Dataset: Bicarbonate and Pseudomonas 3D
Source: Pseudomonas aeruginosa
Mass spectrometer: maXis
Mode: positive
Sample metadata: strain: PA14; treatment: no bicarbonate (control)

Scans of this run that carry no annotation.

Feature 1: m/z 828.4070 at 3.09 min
180.100 11, 216.078 11,
242.151 17, 243.135 11,
259.091 11, 313.158 16,
322.857 10, 341.148 16,
341.220 13, 401.103 10,
409.165 12, 421.243 10,
424.325 13, 445.125 18,
451.852 12, 472.197 13,
488.195 100, 489.204 23,
543.128 13, 561.195 11,
573.129 12, 587.262 18,
599.805 13, 610.028 14,
638.288 11, 726.319 11,
765.039 12, 828.402 30

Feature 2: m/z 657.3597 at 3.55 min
86.098 20, 195.115 13,
203.102 32, 211.141 14,
215.135 12, 217.134 20,
227.105 18, 229.111 13,
240.986 17, 245.123 22,
259.110 13, 293.037 14,
300.154 100, 301.185 24,
358.212 17, 359.226 19,
374.004 12, 375.124 12,
381.200 15, 401.151 13,
409.869 13, 429.228 12,
455.277 12, 504.943 12,
505.064 12, 510.285 13,
573.191 16, 579.700 12

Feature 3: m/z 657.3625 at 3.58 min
126.053 14, 195.108 15,
211.143 16, 217.132 36,
218.898 18, 245.126 35,
246.124 14, 255.041 19,
273.937 19, 298.147 15,
300.156 100, 300.220 17,
301.153 20, 330.167 17,
340.213 23, 340.246 15,
341.249 20, 350.245 20,
404.107 17, 412.042 18,
415.458 20, 444.237 16,
445.969 15, 454.930 16,
456.279 16, 464.849 15,
469.123 14, 657.365 35

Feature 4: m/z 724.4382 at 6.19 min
141.126 7, 214.977 8,
277.159 8, 283.128 9,
305.113 9, 308.110 7,
314.327 7, 323.246 9,
352.308 10, 392.164 9,
403.175 8, 403.842 9,
415.202 9, 436.489 10,
437.193 100, 437.354 12,
438.192 34, 439.222 17,
440.448 7, 453.161 12,
468.515 8, 497.112 9,
530.930 8, 536.661 9,
567.138 9, 573.823 7,
595.009 8, 610.007 8

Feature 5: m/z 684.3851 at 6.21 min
119.080 8, 184.823 9,
199.044 8, 239.129 8,
249.189 8, 255.174 8,
270.187 100, 271.185 25,
272.202 61, 273.068 8,
273.201 13, 292.806 9,
318.010 9, 334.984 7,
347.097 11, 351.138 8,
423.208 10, 433.112 8,
437.192 17, 438.191 13,
475.551 10, 477.286 9,
487.090 9, 541.568 9,
569.172 8, 590.983 8,
601.252 12, 653.362 9

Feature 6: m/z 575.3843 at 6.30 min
61.980 9, 94.008 9,
107.079 9, 142.936 11,
209.150 10, 260.157 10,
262.126 11, 269.104 10,
272.195 10, 279.019 10,
288.191 100, 288.228 10,
289.197 20, 300.850 11,
316.944 9, 329.241 10,
331.058 11, 336.228 12,
351.175 9, 352.980 9,
359.179 14, 371.065 11,
379.982 10, 398.110 11,
415.137 9, 417.904 9,
450.901 12, 479.054 13

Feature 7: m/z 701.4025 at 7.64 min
148.072 10, 153.060 9,
155.059 10, 181.160 11,
184.072 69, 207.117 9,
211.136 11, 215.158 10,
232.163 11, 256.891 12,
260.167 10, 315.098 14,
327.251 9, 334.660 9,
351.250 9, 374.281 10,
379.220 11, 401.298 9,
403.192 11, 409.296 38,
410.287 16, 411.284 10,
503.261 19, 555.349 17,
555.399 10, 556.350 10,
557.345 10, 701.411 100

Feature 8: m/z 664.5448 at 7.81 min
136.090 13, 184.073 22,
229.734 14, 273.762 12,
275.141 13, 281.162 13,
296.097 15, 301.133 13,
320.228 14, 321.241 90,
322.236 38, 323.212 16,
327.124 12, 336.794 17,
341.255 17, 343.215 12,
349.276 14, 350.268 36,
363.239 19, 366.298 100,
367.304 24, 385.207 17,
395.225 12, 406.287 13,
407.325 17, 429.199 12,
496.394 12, 658.386 12

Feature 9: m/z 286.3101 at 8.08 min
67.924 15, 95.048 17,
109.096 29, 115.047 17,
118.073 17, 121.112 15,
147.065 42, 159.069 23,
162.058 16, 163.113 17,
166.093 27, 171.084 16,
175.061 100, 176.059 15,
179.116 17, 185.133 17,
185.916 16, 186.052 81,
187.057 29, 188.074 78,
200.074 29, 202.085 19,
214.087 19, 216.089 19,
226.093 17, 245.138 15,
248.214 17, 284.330 17

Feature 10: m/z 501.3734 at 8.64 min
89.062 17, 101.063 12,
109.102 17, 111.044 10,
123.115 19, 128.065 13,
142.945 13, 149.099 11,
151.106 11, 172.974 13,
182.076 14, 185.014 11,
190.058 13, 194.041 14,
204.073 13, 224.857 15,
235.085 12, 261.104 14,
275.976 11, 286.274 12,
298.939 11, 319.247 13,
333.242 12, 417.217 11,
457.347 11, 499.285 15,
499.338 13, 501.376 100

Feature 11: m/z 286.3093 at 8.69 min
116.060 10, 130.063 11,
133.092 10, 135.111 11,
136.085 10, 143.114 11,
146.058 19, 147.064 25,
148.084 19, 149.092 15,
166.087 11, 173.092 10,
173.895 10, 174.057 12,
175.060 100, 176.068 11,
186.054 59, 187.118 9,
188.075 41, 189.075 17,
200.071 12, 202.086 11,
203.140 10, 229.204 11,
231.170 10, 244.106 11,
254.234 14, 257.146 10

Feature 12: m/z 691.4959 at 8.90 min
133.084 10, 141.157 9,
198.039 9, 218.087 12,
235.132 10, 280.157 10,
302.055 10, 302.308 9,
325.197 10, 331.262 9,
335.216 9, 335.279 15,
349.171 9, 351.258 11,
375.263 11, 376.289 16,
377.266 16, 380.243 9,
391.293 16, 392.295 12,
435.117 11, 457.252 9,
552.490 14, 552.525 12,
596.064 9, 645.233 10,
670.526 9, 691.494 100

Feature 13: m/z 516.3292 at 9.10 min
96.086 12, 97.066 12,
167.103 12, 173.084 12,
175.108 13, 193.123 13,
202.120 37, 203.123 12,
205.116 17, 220.136 27,
230.120 12, 231.034 13,
238.145 19, 239.231 18,
248.123 28, 249.131 14,
257.249 23, 264.266 32,
266.137 26, 267.138 26,
271.174 13, 344.180 27,
404.207 15, 423.252 12,
433.347 12, 456.310 21,
473.342 19, 516.328 100

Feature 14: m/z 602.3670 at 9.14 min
85.100 17, 101.073 19,
132.099 17, 135.118 21,
147.075 20, 191.093 17,
200.140 19, 207.152 19,
211.125 20, 219.133 23,
246.144 27, 253.095 17,
274.142 31, 292.155 31,
293.148 24, 321.244 30,
322.239 19, 347.294 36,
362.217 17, 366.224 18,
379.739 20, 384.004 18,
490.242 20, 491.319 17,
542.341 51, 543.331 19,
547.348 17, 602.364 100

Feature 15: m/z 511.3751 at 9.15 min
122.083 28, 135.086 30,
148.087 24, 163.135 29,
166.082 30, 167.147 27,
169.075 28, 174.119 26,
175.110 27, 179.114 37,
202.119 100, 220.132 33,
221.148 33, 222.124 28,
239.246 27, 248.127 59,
249.127 30, 254.285 25,
255.123 26, 257.245 42,
266.144 80, 266.178 25,
286.313 26, 328.035 31,
349.260 30, 400.320 25,
465.323 31, 509.572 33

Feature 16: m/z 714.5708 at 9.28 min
85.092 8, 95.081 16,
148.883 7, 177.111 13,
183.211 9, 184.073 45,
247.239 12, 265.258 14,
282.275 9, 284.193 9,
293.173 7, 308.292 8,
311.146 8, 313.277 12,
315.198 9, 324.158 8,
387.294 7, 401.724 8,
405.274 7, 433.244 7,
435.311 8, 519.383 9,
532.319 12, 573.490 8,
577.518 100, 577.609 8,
578.530 9, 579.552 8

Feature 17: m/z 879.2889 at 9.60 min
172.115 19, 267.152 5,
283.003 6, 301.261 5,
305.980 6, 362.773 5,
385.462 5, 389.293 5,
444.145 5, 457.311 5,
463.335 5, 469.220 5,
471.106 100, 471.187 11,
471.402 6, 472.106 33,
473.102 73, 474.102 17,
475.108 9, 477.951 5,
485.394 5, 506.066 6,
536.552 5, 549.353 8,
682.531 5, 762.480 5,
875.599 7, 876.600 6

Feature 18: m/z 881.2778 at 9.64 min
93.072 9, 172.118 14,
196.138 9, 259.876 8,
267.116 8, 268.821 9,
297.087 9, 305.978 19,
312.037 8, 346.324 8,
359.275 9, 430.118 8,
449.333 9, 471.106 100,
472.110 24, 472.232 8,
473.102 72, 474.099 22,
475.107 15, 476.097 11,
506.298 9, 527.318 8,
546.153 8, 550.336 8,
567.338 8, 582.254 9,
822.478 9, 878.598 13

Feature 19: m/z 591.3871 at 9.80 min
81.068 14, 105.075 14,
121.066 15, 153.055 13,
159.127 14, 172.104 13,
179.105 13, 222.144 13,
236.122 14, 239.132 12,
245.113 13, 256.120 13,
264.263 17, 275.253 13,
334.241 14, 336.308 13,
351.087 16, 429.322 13,
461.224 13, 479.263 41,
479.329 14, 481.253 15,
486.356 13, 543.428 14,
548.472 13, 589.390 27,
589.458 30, 591.385 100

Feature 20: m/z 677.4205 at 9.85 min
89.060 10, 142.158 11,
158.896 10, 206.106 11,
239.153 9, 241.137 13,
271.861 9, 280.080 11,
281.079 10, 289.205 10,
300.210 10, 304.275 9,
321.232 17, 345.041 10,
350.270 10, 379.336 11,
395.146 11, 417.336 11,
434.383 10, 451.252 10,
457.200 10, 490.518 10,
505.277 17, 617.405 23,
618.405 13, 672.127 12,
674.458 10, 677.422 100

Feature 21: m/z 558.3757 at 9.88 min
57.958 14, 97.029 14,
125.071 18, 151.071 24,
164.121 12, 179.066 13,
179.127 15, 195.178 16,
208.126 35, 209.142 15,
234.101 13, 235.095 14,
236.128 13, 239.088 15,
254.133 17, 255.142 32,
290.139 16, 305.166 15,
333.252 13, 446.252 36,
448.259 18, 457.341 13,
471.377 13, 484.251 14,
511.441 15, 516.371 15,
556.362 13, 558.380 100

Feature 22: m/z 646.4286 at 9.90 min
109.105 10, 174.127 8,
188.137 7, 223.095 20,
224.104 7, 231.155 8,
234.146 8, 244.132 8,
260.135 8, 262.139 10,
280.154 20, 306.173 7,
351.191 7, 369.230 8,
389.257 7, 403.348 7,
414.259 9, 471.317 7,
474.280 9, 509.411 9,
534.301 9, 584.403 10,
586.414 18, 599.500 8,
643.376 9, 644.409 11,
644.571 9, 646.426 100

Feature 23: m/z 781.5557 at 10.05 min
146.985 5, 279.157 4,
301.198 4, 389.305 7,
389.338 5, 391.281 81,
392.281 21, 393.292 14,
413.266 100, 414.268 26,
415.269 5, 454.303 4

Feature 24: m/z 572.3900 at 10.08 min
105.069 8, 117.066 9,
135.965 7, 137.105 7,
145.061 8, 165.115 8,
175.114 7, 202.123 25,
203.127 8, 206.137 9,
219.209 8, 220.136 22,
230.113 9, 248.127 47,
249.126 16, 266.139 47,
267.132 10, 267.161 7,
317.170 15, 348.138 7,
400.241 24, 460.267 20,
461.274 20, 512.376 27,
513.370 11, 515.404 8,
569.411 11, 572.393 100

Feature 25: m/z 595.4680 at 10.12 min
124.090 11, 154.127 13,
161.127 12, 192.139 10,
224.238 11, 230.128 10,
248.124 29, 252.268 17,
254.092 10, 256.245 10,
258.152 11, 260.162 36,
263.162 11, 264.267 100,
265.267 21, 266.138 17,
282.278 22, 305.290 10,
311.299 11, 313.327 11,
342.925 11, 369.123 10,
425.337 13, 547.413 11,
565.550 12, 576.576 11,
593.413 13, 593.448 13

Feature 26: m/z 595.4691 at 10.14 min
86.095 14, 96.066 13,
99.043 26, 101.073 14,
109.092 12, 135.084 12,
160.001 12, 161.139 17,
213.108 11, 235.778 12,
236.239 17, 243.142 11,
246.154 12, 248.124 26,
252.283 11, 257.261 12,
264.268 100, 265.270 15,
279.093 17, 282.279 30,
292.283 12, 293.310 12,
327.229 13, 548.329 11,
551.441 11, 593.377 18,
593.450 18, 593.492 14

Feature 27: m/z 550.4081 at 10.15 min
124.086 17, 125.076 18,
133.087 18, 141.169 18,
148.033 24, 157.083 17,
166.092 20, 166.162 18,
179.117 21, 189.164 16,
195.171 16, 202.120 37,
203.146 19, 220.131 31,
222.118 24, 226.248 30,
248.128 100, 249.130 49,
256.283 17, 266.138 39,
271.330 22, 328.193 21,
337.247 29, 373.359 17,
389.178 17, 397.176 19,
402.338 20, 439.313 21

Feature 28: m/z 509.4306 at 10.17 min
83.082 47, 95.081 52,
106.062 49, 107.084 56,
109.094 56, 123.078 50,
123.116 50, 132.026 47,
133.097 51, 138.829 49,
161.135 49, 165.167 47,
182.176 46, 221.174 51,
240.255 50, 254.291 56,
255.283 95, 269.278 47,
282.306 100, 283.313 59,
286.310 62, 389.352 52,
420.306 47, 425.182 52,
442.308 77, 477.469 56,
492.548 97, 493.523 53

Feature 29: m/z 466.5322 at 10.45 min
109.096 8, 116.105 7,
116.982 8, 123.084 7,
123.115 8, 125.099 7,
137.126 7, 139.083 7,
153.126 6, 154.119 8,
173.036 8, 214.083 7,
226.251 8, 235.164 7,
254.244 19, 268.298 9,
301.049 7, 312.286 7,
320.328 7, 337.304 6,
345.310 7, 389.377 7,
419.803 7, 425.200 7,
446.424 7, 455.411 7,
463.438 8, 466.532 100

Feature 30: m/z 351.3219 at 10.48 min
86.094 16, 88.071 13,
93.072 14, 102.089 15,
107.046 13, 112.113 14,
121.092 15, 124.087 14,
125.093 13, 144.144 14,
156.104 14, 160.086 14,
165.086 12, 181.119 15,
184.077 15, 207.059 14,
208.096 13, 238.105 13,
261.254 13, 273.225 13,
284.115 14, 284.290 100,
285.291 13, 307.265 14,
312.317 12, 333.275 15,
349.183 13, 349.312 37
